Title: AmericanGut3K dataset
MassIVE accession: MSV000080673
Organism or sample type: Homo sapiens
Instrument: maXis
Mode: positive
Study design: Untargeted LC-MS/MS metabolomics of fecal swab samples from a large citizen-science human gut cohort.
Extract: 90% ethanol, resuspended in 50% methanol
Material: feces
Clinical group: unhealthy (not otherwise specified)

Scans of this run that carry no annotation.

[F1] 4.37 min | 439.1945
82.0764 <28> | 99.0410 <32> | 119.0840 <75> | 125.0997 <43> | 133.1007 <71> | 155.0990 <39> | 169.1033 <36> | 199.1130 <44> | 199.1426 <45> | 297.1607 <30> | 319.1494 <146> | 320.1279 <30> | 353.8135 <29> | 379.1397 <60> | 379.1759 <178> | 380.1720 <67> | 437.1751 <80> | 439.1966 <999>

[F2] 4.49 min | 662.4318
89.0591 <257> | 90.0631 <99> | 102.0686 <108> | 131.0788 <120> | 133.0852 <371> | 143.1062 <819> | 146.0923 <110> | 171.1356 <131> | 177.1094 <87> | 221.1365 <100> | 225.8267 <102> | 276.1603 <114> | 351.8452 <83> | 445.1721 <85> | 590.7533 <95> | 645.4236 <116> | 646.4211 <102> | 662.4372 <999>

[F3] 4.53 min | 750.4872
81.0323 <112> | 95.0832 <136> | 133.0868 <139> | 133.0986 <130> | 137.0891 <133> | 143.1052 <999> | 144.1094 <196> | 185.1126 <118> | 221.9839 <130> | 389.1296 <118> | 507.2906 <112> | 547.5968 <163> | 588.2872 <112> | 600.9263 <118> | 703.4423 <145> | 747.2729 <121> | 748.4128 <118> | 750.4776 <782>

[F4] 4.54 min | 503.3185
83.0130 <71> | 85.0135 <76> | 123.1191 <73> | 143.0843 <85> | 158.0089 <71> | 177.1153 <93> | 201.1308 <109> | 253.1046 <82> | 278.1722 <71> | 279.1643 <102> | 331.1988 <76> | 454.3250 <120> | 466.2521 <89> | 466.3318 <78> | 467.3190 <73> | 469.0535 <71> | 501.2441 <118> | 503.3174 <999>

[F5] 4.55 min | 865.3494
133.0836 <143> | 133.1026 <111> | 153.0914 <111> | 177.0911 <143> | 193.0481 <152> | 237.0792 <124> | 273.2165 <159> | 285.1421 <130> | 429.2618 <120> | 439.3025 <152> | 469.1626 <143> | 517.2151 <149> | 660.8853 <130> | 665.2621 <133> | 861.4029 <168> | 862.4493 <181> | 863.3636 <124> | 865.3428 <999>

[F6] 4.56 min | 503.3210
95.0483 <127> | 133.0844 <108> | 145.0977 <85> | 172.1219 <87> | 193.1172 <76> | 201.1231 <97> | 237.1249 <87> | 237.8195 <91> | 261.1497 <106> | 321.1711 <72> | 330.9737 <72> | 370.0592 <87> | 433.2869 <89> | 441.2211 <108> | 500.2476 <95> | 500.7220 <80> | 501.2099 <95> | 503.3187 <999>

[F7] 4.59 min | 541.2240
133.0849 <291> | 142.9358 <134> | 170.1258 <138> | 183.1399 <164> | 235.7960 <115> | 243.1553 <128> | 287.1240 <108> | 298.2058 <111> | 301.1373 <206> | 355.2171 <124> | 361.1616 <193> | 440.2680 <134> | 441.3356 <193> | 481.2050 <223> | 499.4222 <121> | 538.6521 <111> | 539.2152 <229> | 541.2302 <999>

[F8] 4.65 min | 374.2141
82.0701 <49> | 95.0876 <55> | 109.0613 <46> | 109.1004 <48> | 159.1186 <59> | 161.1274 <101> | 173.1301 <62> | 177.1272 <235> | 178.1272 <65> | 193.1195 <49> | 199.1443 <59> | 215.1828 <79> | 237.1467 <999> | 238.1493 <155> | 264.9212 <73> | 355.2620 <115> | 356.2691 <79> | 372.2339 <111>

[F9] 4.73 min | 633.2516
89.0586 <390> | 131.0864 <160> | 133.0843 <342> | 171.1378 <173> | 255.1105 <196> | 299.1396 <281> | 355.2626 <984> | 356.2684 <432> | 373.2698 <441> | 393.2071 <225> | 411.2227 <167> | 429.2284 <182> | 447.2470 <209> | 465.2514 <446> | 623.4063 <221> | 623.9078 <146> | 630.4409 <203> | 633.2579 <999>

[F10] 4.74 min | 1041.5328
81.0336 <336> | 189.1231 <125> | 229.1221 <122> | 299.1417 <256> | 300.1452 <137> | 355.2644 <122> | 356.2650 <175> | 373.2635 <300> | 383.3411 <134> | 447.2456 <134> | 465.2579 <134> | 632.9057 <208> | 633.2530 <999> | 634.2593 <603> | 635.2693 <122> | 636.3936 <122> | 837.0706 <134> | 855.5406 <303>

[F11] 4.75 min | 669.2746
121.0991 <199> | 124.0835 <165> | 133.0871 <216> | 147.1123 <155> | 151.1068 <144> | 157.1060 <216> | 161.1320 <216> | 188.1574 <134> | 210.1098 <148> | 227.1360 <148> | 355.2641 <196> | 370.1687 <134> | 489.2130 <192> | 490.2007 <137> | 549.2178 <161> | 609.2453 <264> | 610.2695 <161> | 669.2731 <999>

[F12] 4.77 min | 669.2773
89.0601 <188> | 133.0839 <194> | 169.1210 <152> | 353.2180 <140> | 356.2747 <118> | 431.2799 <135> | 456.2520 <98> | 489.2171 <109> | 500.5647 <109> | 549.1545 <98> | 591.3788 <98> | 609.2693 <135> | 610.2560 <152> | 611.2773 <146> | 619.2452 <101> | 666.2991 <115> | 667.6967 <104> | 669.2722 <999>

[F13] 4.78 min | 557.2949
99.0818 <68> | 117.0910 <293> | 131.0696 <126> | 133.0883 <209> | 143.1020 <63> | 157.1068 <63> | 175.0784 <59> | 175.1316 <315> | 233.1761 <274> | 271.8197 <63> | 325.1584 <86> | 397.2986 <85> | 495.2686 <63> | 541.3928 <389> | 541.4352 <67> | 541.8217 <79> | 555.2642 <268> | 557.2917 <999>

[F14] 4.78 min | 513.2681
86.0968 <40> | 87.0425 <41> | 143.1039 <62> | 177.1003 <57> | 230.1996 <36> | 253.0944 <36> | 255.1257 <46> | 339.1351 <45> | 375.1818 <45> | 393.2049 <59> | 421.1785 <58> | 469.0966 <36> | 469.2912 <61> | 487.9969 <55> | 493.3120 <36> | 494.3289 <42> | 511.1072 <37> | 513.2681 <999>

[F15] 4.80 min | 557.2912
89.0606 <129> | 117.0901 <187> | 131.0681 <114> | 133.0312 <52> | 175.1371 <132> | 221.1337 <82> | 222.1437 <52> | 242.1772 <87> | 291.2357 <58> | 338.8543 <56> | 387.1901 <56> | 448.8076 <67> | 468.1882 <56> | 541.3836 <82> | 554.3375 <72> | 555.2495 <117> | 555.3005 <79> | 557.2916 <999>

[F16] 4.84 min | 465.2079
87.0438 <102> | 105.0689 <95> | 119.0846 <122> | 131.0800 <88> | 133.1057 <59> | 147.1135 <91> | 187.1487 <64> | 205.1560 <71> | 288.9925 <57> | 326.2031 <64> | 327.1838 <69> | 337.1975 <69> | 347.1830 <86> | 387.2202 <85> | 406.1829 <71> | 407.2075 <88> | 462.3672 <66> | 465.2119 <999>

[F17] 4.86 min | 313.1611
82.0700 <49> | 85.0651 <31> | 135.1166 <40> | 136.0602 <60> | 151.1117 <86> | 193.1580 <49> | 213.7549 <42> | 214.8915 <31> | 216.1071 <57> | 253.1793 <109> | 272.8357 <44> | 293.2118 <51> | 294.1406 <35> | 296.2390 <46> | 311.1841 <51> | 313.1591 <999>

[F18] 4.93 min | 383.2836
89.0550 <21> | 171.1374 <999> | 172.1395 <118> | 365.2508 <133> | 366.2584 <35>

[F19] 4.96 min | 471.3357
89.0590 <31> | 133.0854 <26> | 171.1379 <999> | 172.1412 <113> | 453.3050 <190> | 454.3089 <44> | 469.2050 <41> | 471.3352 <35>

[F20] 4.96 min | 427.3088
133.0852 <27> | 171.1377 <999> | 172.1410 <123> | 409.2810 <168> | 410.2874 <22>

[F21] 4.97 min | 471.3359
133.0845 <28> | 171.1378 <999> | 172.1406 <96> | 177.1119 <22> | 453.3048 <189> | 454.3080 <43> | 469.2039 <28> | 471.3346 <45>

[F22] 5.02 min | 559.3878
89.0595 <49> | 133.0855 <54> | 171.1377 <999> | 172.1413 <108> | 177.1111 <35> | 541.3593 <248> | 542.3632 <72> | 559.3886 <156>

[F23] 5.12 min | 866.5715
89.0585 <78> | 133.0845 <130> | 171.1110 <65> | 171.1386 <999> | 172.1385 <124> | 282.2098 <55> | 309.2792 <77> | 385.2482 <51> | 434.2386 <48> | 467.3278 <58> | 481.1743 <58> | 509.1363 <50> | 597.2918 <48> | 756.9542 <50> | 809.0063 <55> | 862.4402 <65> | 863.4859 <67> | 866.5761 <773>

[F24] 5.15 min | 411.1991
107.0845 <41> | 110.1014 <41> | 124.0247 <44> | 135.1180 <49> | 149.1306 <173> | 159.0828 <50> | 171.1397 <133> | 173.1398 <71> | 229.0516 <44> | 289.1750 <43> | 291.1586 <114> | 349.1998 <103> | 351.1234 <43> | 351.1732 <254> | 352.1865 <100> | 363.1626 <56> | 409.2193 <329> | 411.2014 <999>

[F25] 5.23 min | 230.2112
86.0612 <73> | 107.0944 <84> | 190.1080 <60> | 194.1513 <45> | 202.2145 <624> | 203.1791 <54> | 203.2144 <62> | 230.2137 <999>

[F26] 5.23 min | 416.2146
85.0274 <24> | 117.0726 <21> | 119.0852 <999> | 120.0892 <151> | 133.0656 <27> | 135.0786 <130> | 221.1522 <29> | 277.0090 <29> | 391.1557 <25> | 401.2217 <24> | 416.2151 <23>

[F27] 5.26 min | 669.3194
79.0550 <44> | 102.0666 <47> | 175.1221 <48> | 225.1279 <56> | 253.1134 <45> | 293.0436 <73> | 321.1541 <47> | 335.1650 <83> | 343.1340 <132> | 357.1479 <999> | 358.1542 <186> | 398.1864 <51> | 427.2811 <50> | 489.3510 <54> | 496.2938 <50> | 571.3533 <92> | 594.8436 <50> | 633.4193 <48>

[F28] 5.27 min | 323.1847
85.0675 <93> | 97.0657 <103> | 111.0807 <107> | 117.0644 <120> | 121.1015 <87> | 123.1167 <87> | 125.9621 <110> | 136.1196 <90> | 161.1302 <87> | 172.1429 <133> | 193.0950 <127> | 198.1508 <110> | 263.1609 <113> | 264.1630 <93> | 276.7682 <110> | 278.1142 <97> | 305.2613 <107> | 323.1829 <999>

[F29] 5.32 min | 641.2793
119.0863 <52> | 129.0706 <67> | 133.0869 <128> | 157.1000 <62> | 199.1479 <216> | 200.1559 <79> | 259.1648 <61> | 341.1675 <42> | 399.2175 <75> | 401.1917 <50> | 461.2068 <50> | 521.2299 <96> | 579.2789 <119> | 581.2552 <245> | 582.2697 <54> | 583.2621 <52> | 639.3004 <473> | 641.2783 <999>

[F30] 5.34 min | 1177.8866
195.1390 <28> | 215.1781 <20> | 339.2682 <38> | 357.2787 <999> | 358.2822 <254> | 359.2852 <44> | 375.2898 <121> | 376.2955 <28> | 785.5936 <361> | 786.5958 <154> | 787.5990 <45>

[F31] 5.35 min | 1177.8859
195.1382 <21> | 339.2675 <31> | 357.2787 <999> | 358.2829 <235> | 359.2862 <41> | 375.2896 <81> | 376.2903 <35> | 767.5837 <20> | 785.5937 <402> | 786.5950 <194> | 787.5991 <53>

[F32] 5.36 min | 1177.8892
339.2719 <28> | 357.2787 <999> | 358.2813 <229> | 359.2911 <23> | 375.2918 <100> | 376.2954 <21> | 785.5925 <314> | 786.5969 <135> | 787.6050 <48>

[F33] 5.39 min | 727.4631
89.0612 <89> | 161.1317 <44> | 171.1111 <43> | 187.1539 <43> | 323.2618 <83> | 335.1643 <82> | 339.2562 <53> | 357.2859 <95> | 358.2796 <128> | 359.2867 <70> | 393.1987 <45> | 415.2824 <999> | 416.2830 <315> | 417.2897 <71> | 433.2867 <106> | 434.2937 <63> | 724.3240 <84> | 725.3331 <203>

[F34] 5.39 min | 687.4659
93.0727 <60> | 135.1143 <64> | 161.1317 <63> | 177.1127 <57> | 207.1319 <48> | 235.1662 <48> | 243.2165 <50> | 247.1693 <49> | 249.1839 <44> | 323.2622 <66> | 357.1439 <185> | 357.2769 <999> | 358.2831 <157> | 359.1376 <50> | 371.1588 <60> | 372.1587 <59> | 684.3378 <91> | 684.4883 <66>

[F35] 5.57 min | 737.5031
89.0558 <71> | 111.0785 <64> | 141.0729 <60> | 143.0873 <57> | 151.0800 <84> | 157.0848 <52> | 188.1142 <60> | 189.0882 <53> | 220.8461 <54> | 251.1636 <52> | 292.8405 <68> | 297.1850 <107> | 642.8111 <53> | 679.2935 <74> | 694.4505 <54> | 734.4664 <63> | 735.4882 <74> | 737.5059 <999>

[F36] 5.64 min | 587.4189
89.0600 <36> | 133.0856 <59> | 177.1125 <20> | 199.1692 <999> | 200.1729 <121> | 569.3902 <202> | 570.3937 <74> | 587.4192 <186>

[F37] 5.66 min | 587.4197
89.0596 <49> | 133.0855 <38> | 199.1690 <999> | 200.1723 <137> | 569.3893 <139> | 570.3931 <54> | 587.4196 <134>

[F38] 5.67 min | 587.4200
89.0598 <57> | 133.0856 <47> | 199.1692 <999> | 200.1725 <152> | 569.3885 <134> | 570.3929 <36> | 587.4193 <114>

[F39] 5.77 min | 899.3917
87.0439 <63> | 170.1056 <56> | 183.1149 <58> | 187.1128 <56> | 337.2184 <65> | 395.2543 <53> | 397.2364 <60> | 477.2618 <56> | 597.2969 <65> | 719.3473 <56> | 837.3852 <77> | 839.3976 <180> | 840.3753 <88> | 895.4058 <61> | 896.3667 <65> | 896.4406 <80> | 897.4119 <439> | 899.3945 <999>

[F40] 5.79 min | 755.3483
131.0838 <61> | 145.0996 <50> | 177.1126 <77> | 183.1167 <77> | 185.1377 <57> | 453.2642 <75> | 515.2603 <59> | 575.2821 <61> | 633.3279 <87> | 634.3475 <55> | 635.3063 <146> | 693.3477 <111> | 695.3340 <144> | 696.3322 <66> | 697.3273 <57> | 753.3630 <652> | 753.4847 <109> | 755.3503 <999>

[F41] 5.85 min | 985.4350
153.0725 <70> | 195.1180 <85> | 363.2352 <94> | 371.1648 <106> | 385.1807 <97> | 423.2533 <77> | 424.2465 <73> | 544.2880 <115> | 625.3040 <71> | 629.3394 <82> | 805.3358 <70> | 904.4418 <84> | 925.3983 <160> | 925.4507 <155> | 926.4354 <71> | 982.4034 <77> | 983.4485 <407> | 985.4301 <999>

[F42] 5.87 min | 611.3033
134.1070 <66> | 173.1016 <70> | 199.1265 <86> | 202.0719 <79> | 371.2165 <67> | 431.2421 <96> | 489.2502 <93> | 491.2569 <113> | 491.3087 <105> | 492.2573 <65> | 549.3082 <207> | 551.2778 <232> | 552.2969 <74> | 608.3057 <162> | 608.3687 <98> | 608.8845 <180> | 609.3259 <641> | 611.3079 <999>

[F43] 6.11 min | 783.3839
87.0417 <69> | 131.0843 <107> | 481.2915 <114> | 483.2778 <98> | 484.2816 <90> | 541.3232 <99> | 543.2903 <150> | 603.3128 <185> | 661.3530 <160> | 663.3331 <86> | 721.3793 <266> | 722.3901 <132> | 723.3541 <223> | 779.3885 <82> | 779.4743 <75> | 781.3948 <999> | 781.5098 <96> | 783.3824 <959>

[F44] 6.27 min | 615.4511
89.0598 <49> | 133.0859 <63> | 177.1120 <30> | 227.2005 <999> | 228.2038 <162> | 597.4222 <132> | 598.4257 <49> | 615.4520 <132>

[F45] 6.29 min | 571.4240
89.0597 <47> | 133.0862 <48> | 177.1120 <26> | 227.2004 <999> | 228.2040 <164> | 553.3953 <149> | 554.3987 <51> | 571.4243 <100>

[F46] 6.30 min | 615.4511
89.0595 <48> | 133.0855 <61> | 177.1120 <35> | 227.2005 <999> | 228.2033 <166> | 597.4216 <192> | 598.4247 <60> | 615.4510 <207>

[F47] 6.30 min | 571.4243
89.0596 <41> | 133.0855 <50> | 177.1117 <24> | 227.2005 <999> | 228.2039 <162> | 553.3948 <172> | 554.3986 <57> | 571.4252 <108>

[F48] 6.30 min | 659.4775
89.0595 <60> | 133.0852 <68> | 177.1115 <30> | 227.2004 <999> | 228.2036 <151> | 641.4476 <120> | 642.4520 <39> | 659.4777 <189>

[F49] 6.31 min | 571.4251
89.0598 <41> | 133.0856 <47> | 177.1116 <22> | 227.2005 <999> | 228.2040 <150> | 553.3948 <166> | 554.3990 <51> | 571.4249 <106>

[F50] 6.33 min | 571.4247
89.0596 <33> | 133.0858 <42> | 177.1116 <22> | 227.2005 <999> | 228.2037 <150> | 553.3951 <145> | 554.3983 <43> | 571.4260 <91>

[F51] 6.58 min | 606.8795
80.0546 <151> | 89.0572 <218> | 121.0659 <220> | 131.0643 <151> | 133.0857 <561> | 177.1091 <408> | 247.2028 <190> | 291.2285 <294> | 325.2693 <313> | 495.2611 <169> | 551.3210 <197> | 584.3710 <151> | 603.3845 <192> | 604.3963 <489> | 604.9004 <419> | 605.0200 <183> | 605.3154 <165> | 606.8851 <999>

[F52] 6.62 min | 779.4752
89.0595 <44> | 131.0941 <18> | 133.0872 <82> | 173.1358 <22> | 189.1626 <20> | 227.1995 <151> | 228.2036 <56> | 267.2140 <34> | 303.2264 <27> | 325.2762 <21> | 585.3425 <19> | 601.3419 <31> | 723.3987 <26> | 775.4664 <34> | 775.5245 <81> | 776.5288 <56> | 777.4898 <127> | 779.4789 <999>

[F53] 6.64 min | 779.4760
133.0848 <49> | 185.1313 <20> | 227.1995 <111> | 228.2027 <75> | 265.1697 <26> | 325.2781 <45> | 543.3811 <20> | 586.3248 <20> | 603.3550 <30> | 721.3672 <21> | 723.3922 <22> | 775.4790 <50> | 775.5267 <107> | 776.4752 <63> | 776.5253 <53> | 776.9366 <27> | 777.4874 <73> | 779.4767 <999>

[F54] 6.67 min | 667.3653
89.0585 <63> | 133.0872 <61> | 221.1367 <57> | 227.2010 <899> | 228.2036 <118> | 325.2747 <160> | 427.2792 <47> | 487.2984 <130> | 545.3346 <53> | 547.3232 <97> | 548.3284 <46> | 605.3660 <43> | 607.3472 <231> | 608.3505 <84> | 641.4480 <42> | 664.4126 <65> | 665.3904 <218> | 667.3659 <999>

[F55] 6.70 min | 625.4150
227.2002 <226> | 228.2037 <34> | 243.9430 <22> | 245.9377 <38> | 247.9335 <29> | 287.9471 <30> | 289.9464 <26> | 329.9540 <22> | 331.9556 <31> | 393.9721 <36> | 413.9766 <43> | 455.9814 <20> | 477.9914 <38> | 540.0027 <76> | 558.0185 <33> | 622.0279 <999> | 623.0319 <260>

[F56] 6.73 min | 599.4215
89.0599 <45> | 133.0864 <27> | 177.1128 <22> | 227.2005 <999> | 228.2039 <130> | 255.2307 <65> | 553.3968 <23> | 599.4206 <289>

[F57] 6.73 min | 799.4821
87.0426 <49> | 89.0602 <106> | 133.0842 <183> | 177.1125 <99> | 227.1999 <117> | 290.1716 <54> | 307.2633 <81> | 326.2740 <54> | 501.3312 <50> | 795.4099 <59> | 795.5291 <211> | 795.5887 <61> | 796.4504 <75> | 796.5144 <244> | 797.1684 <50> | 797.4167 <73> | 797.5986 <64> | 799.4831 <999>

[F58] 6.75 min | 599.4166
133.0847 <25> | 227.2007 <999> | 228.2029 <154> | 255.2290 <28> | 553.3966 <23> | 599.4218 <152>

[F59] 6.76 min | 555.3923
89.0588 <32> | 133.0856 <33> | 227.2006 <999> | 228.2040 <144> | 229.2063 <25> | 255.2325 <94> | 509.3731 <32> | 537.3637 <31> | 553.2985 <72> | 555.3897 <126>

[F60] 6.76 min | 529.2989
89.0597 <100> | 95.0836 <38> | 121.0634 <47> | 133.0853 <119> | 149.1340 <40> | 166.0888 <40> | 177.1114 <84> | 228.2057 <59> | 254.1411 <46> | 255.2314 <842> | 256.2399 <93> | 275.1083 <58> | 457.2779 <119> | 458.2873 <47> | 522.3367 <64> | 526.4345 <39> | 527.3168 <42> | 529.2988 <999>
